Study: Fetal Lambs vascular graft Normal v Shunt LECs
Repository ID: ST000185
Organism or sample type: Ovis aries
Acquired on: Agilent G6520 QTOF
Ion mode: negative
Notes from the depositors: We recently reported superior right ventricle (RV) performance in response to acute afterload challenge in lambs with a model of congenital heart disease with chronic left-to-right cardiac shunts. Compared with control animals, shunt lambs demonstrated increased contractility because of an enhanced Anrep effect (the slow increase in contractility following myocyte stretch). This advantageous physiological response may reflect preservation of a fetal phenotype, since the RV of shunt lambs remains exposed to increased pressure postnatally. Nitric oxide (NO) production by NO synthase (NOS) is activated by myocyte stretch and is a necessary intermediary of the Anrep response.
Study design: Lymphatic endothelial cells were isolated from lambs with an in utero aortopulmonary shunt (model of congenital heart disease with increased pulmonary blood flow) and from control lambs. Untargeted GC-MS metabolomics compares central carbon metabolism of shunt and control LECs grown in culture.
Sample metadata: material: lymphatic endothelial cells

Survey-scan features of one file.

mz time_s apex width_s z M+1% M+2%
254.971 1146 4.7e2 7 - - -
174.964 1148 2.0e3 8 - - -
116.969 1148 1.3e3 8 - - -
155.956 1148 1.2e3 8 - - -
227.213 1148 8.3e2 8 - - -
129.111 1150 1.6e3 9 - - -
336.943 1150 1.5e3 5 - - -
390.301 1150 4.3e2 9 - - -
418.942 1151 6.6e2 10 - - -
116.091 1152 9.2e2 8 - - -
130.108 1152 4.5e2 6 - - -
434.349 1153 6.4e2 9 - - -
188.983 1154 1.8e3 6 - - -
336.006 1154 1.8e3 8 - - -
174.976 1154 1.8e3 9 - - -
116.979 1154 1.2e3 9 - - -
459.367 1154 5.2e2 7 - - -
228.973 1154 4.7e2 7 - - -
169.003 1154 4.1e2 10 - - -
152.057 1156 6.2e2 9 - - -
594.031 1157 2.0e3 7 - - -
198.980 1158 6.4e2 6 - - -
174.963 1160 1.7e3 9 - - -
283.279 1160 1.7e3 20 - - -
171.148 1160 1.5e3 20 - - -
407.300 1160 7.7e2 18 - - -
434.317 1160 6.2e2 9 - - -
59.019 1160 4.3e2 16 - - -
526.003 1161 2.2e3 12 - - -
463.041 1161 2.2e3 12 - - -
875.067 1161 1.8e3 7 - - -
486.008 1161 1.5e3 7 - - -
530.020 1161 1.2e3 11 - - -
508.032 1161 1.2e3 9 - - -
868.108 1161 1.0e3 9 - - -
519.042 1161 9.5e2 9 - - -
443.064 1161 6.5e2 6 - - -
608.000 1161 6.5e2 9 - - -
248.985 1162 2.3e3 20 - - -
582.002 1162 2.2e3 7 - - -
470.006 1162 1.9e3 12 - - -
116.033 1162 4.7e2 10 - - -
379.009 1164 1.6e3 11 - - -
372.990 1164 1.0e3 12 - - -
362.068 1164 9.2e2 14 - - -
328.062 1164 6.6e2 11 - - -
742.103 1166 9.1e2 13 - - -
478.908 1166 8.3e2 7 - - -
208.082 1166 5.2e2 13 - - -
184.996 1167 1.5e3 20 - - -
229.021 1167 6.0e2 12 - - -
340.956 1167 5.9e2 11 - - -
158.135 1167 5.6e2 13 - - -
578.843 1167 4.5e2 11 - - -
214.929 1167 4.5e2 10 - - -
129.100 1168 1.5e3 20 - - -
354.871 1168 5.7e2 13 - - -
473.866 1170 7.3e2 9 - - -
581.396 1170 6.9e2 19 - - -
337.914 1170 6.9e2 20 - - -
98.959 1170 5.9e2 20 - - -
138.029 1170 5.8e2 14 - - -
536.834 1170 5.6e2 9 - - -
165.145 1170 4.2e2 8 - - -
174.966 1171 1.9e3 8 - - -
155.957 1171 1.3e3 20 - - -
397.883 1171 1.3e3 11 - - -
475.862 1171 1.2e3 11 - - -
115.083 1171 1.1e3 20 - - -
122.975 1171 1.0e3 11 - - -
176.986 1171 9.5e2 27 - - -
176.055 1171 9.2e2 13 - - -
390.272 1171 7.7e2 11 - - -
138.949 1171 7.4e2 4 - - -
272.898 1171 7.0e2 15 - - -
233.057 1171 6.5e2 18 - - -
552.841 1171 5.0e2 9 - - -
207.081 1172 2.3e3 20 - - -
433.316 1172 2.1e3 20 1 30 -
456.852 1172 1.2e3 9 1 48 30
447.293 1172 6.4e2 9 - - -
265.164 1172 5.5e2 14 - - -
188.950 1172 4.9e2 7 - - -
177.049 1172 4.6e2 5 - - -
116.033 1172 4.3e2 4 - - -
412.845 1173 9.6e2 9 - - -
306.092 1173 9.3e2 11 - - -
395.890 1173 8.9e2 11 - - -
199.181 1173 7.8e2 8 - - -
534.834 1174 1.3e3 5 - - -
535.833 1174 8.4e2 11 - - -
116.080 1174 8.2e2 14 - - -
416.288 1174 7.1e2 20 - - -
379.006 1174 5.7e2 5 - - -
176.944 1178 6.5e2 12 - - -
185.167 1178 4.2e2 10 - - -
194.946 1179 1.8e3 24 - - -
322.947 1180 9.3e2 6 - - -
742.099 1180 4.9e2 28 - - -
233.941 1181 7.9e2 10 - - -
433.316 1182 2.1e3 30 - - -
475.863 1182 1.2e3 6 - - -
275.033 1182 1.2e3 12 - - -
390.274 1182 7.5e2 18 - - -
253.032 1182 5.6e2 7 - - -
116.973 1183 2.0e3 8 - - -
338.910 1183 7.5e2 7 - - -
272.896 1183 6.6e2 11 - - -
427.046 1183 6.1e2 14 - - -
77.046 1184 1.6e3 26 - - -
143.116 1184 1.5e3 53 - - -
414.893 1184 9.7e2 7 1 33 -
286.926 1184 7.2e2 11 - - -
354.875 1184 6.1e2 16 - - -
458.861 1184 5.9e2 9 - - -
430.857 1184 5.4e2 11 - - -
435.308 1184 4.8e2 12 - - -
196.918 1184 4.1e2 9 - - -
234.933 1185 1.1e3 9 - - -
398.880 1185 1.1e3 11 - - -
306.090 1185 1.0e3 16 - - -
275.236 1185 6.7e2 12 - - -
138.952 1185 6.3e2 10 - - -
434.316 1185 6.1e2 8 - - -
137.947 1185 5.0e2 15 - - -
119.032 1185 4.7e2 8 - - -
171.148 1187 1.2e3 16 - - -
581.393 1187 8.9e2 12 - - -
134.979 1187 6.7e2 16 - - -
457.857 1187 6.6e2 9 - - -
229.025 1187 5.6e2 8 - - -
265.164 1187 4.9e2 11 - - -
115.047 1187 4.8e2 13 - - -
552.847 1188 6.6e2 18 - - -
350.879 1188 4.1e2 7 - - -
210.929 1188 4.0e2 8 - - -
414.888 1189 1.1e3 6 - - -
536.829 1189 8.9e2 24 - - -
233.055 1189 5.9e2 11 - - -
578.839 1189 5.7e2 8 - - -
346.073 1189 5.2e2 17 - - -
174.069 1189 4.8e2 5 - - -
174.966 1190 1.8e3 12 - - -
475.863 1190 1.3e3 16 - - -
320.079 1190 1.3e3 10 - - -
412.847 1190 1.3e3 12 1 35 -
476.861 1190 1.2e3 26 - - -
166.985 1190 8.7e2 25 - - -
116.080 1190 7.6e2 16 - - -
594.810 1190 6.8e2 12 - - -
358.895 1190 5.9e2 9 - - -
116.035 1190 5.8e2 10 - - -
241.232 1190 5.7e2 17 - - -
455.857 1190 4.7e2 5 - - -
384.983 1190 4.5e2 6 - - -
352.875 1191 1.7e3 26 - - -
395.887 1191 1.4e3 27 - - -
322.946 1191 9.0e2 26 - - -
372.987 1191 8.5e2 12 - - -
214.926 1191 6.0e2 17 - - -
370.887 1193 1.2e3 29 - - -
272.899 1193 8.4e2 7 - - -
233.938 1193 8.2e2 7 - - -
449.313 1193 5.6e2 15 - - -
265.161 1193 4.8e2 14 - - -
872.148 1193 4.7e2 12 - - -
743.081 1193 4.6e2 10 - - -
656.825 1193 4.5e2 14 - - -
424.582 1195 2.0e3 16 - - -
438.968 1195 1.6e3 11 - - -
129.100 1195 1.5e3 53 - - -
397.884 1195 1.4e3 26 - - -
184.997 1195 1.4e3 29 - - -
96.976 1195 1.2e3 11 - - -
578.845 1195 9.4e2 17 - - -
257.937 1195 9.1e2 29 - - -
362.066 1195 7.9e2 17 - - -
424.971 1195 7.1e2 11 - - -
342.016 1195 4.1e2 10 - - -
138.947 1196 5.5e2 19 - - -
852.168 1196 4.4e2 7 - - -
579.841 1196 4.1e2 15 - - -
850.164 1197 2.0e3 13 - - -
174.964 1197 1.8e3 11 - - -
310.919 1197 1.8e3 25 1 21 -
156.956 1197 1.6e3 49 - - -
414.893 1197 1.2e3 13 - - -
412.843 1197 1.2e3 13 - - -
241.028 1197 9.6e2 8 - - -
274.894 1197 9.4e2 8 - - -
259.035 1197 8.7e2 15 - - -
137.944 1197 4.8e2 7 - - -
459.333 1197 4.2e2 8 - - -
534.831 1200 2.2e3 25 1 51 -
197.051 1200 1.9e3 53 - - -
473.868 1200 1.1e3 25 - - -
338.912 1200 9.9e2 10 - - -
306.094 1200 9.5e2 8 - - -
229.024 1200 8.6e2 9 - - -
607.414 1200 5.5e2 15 - - -
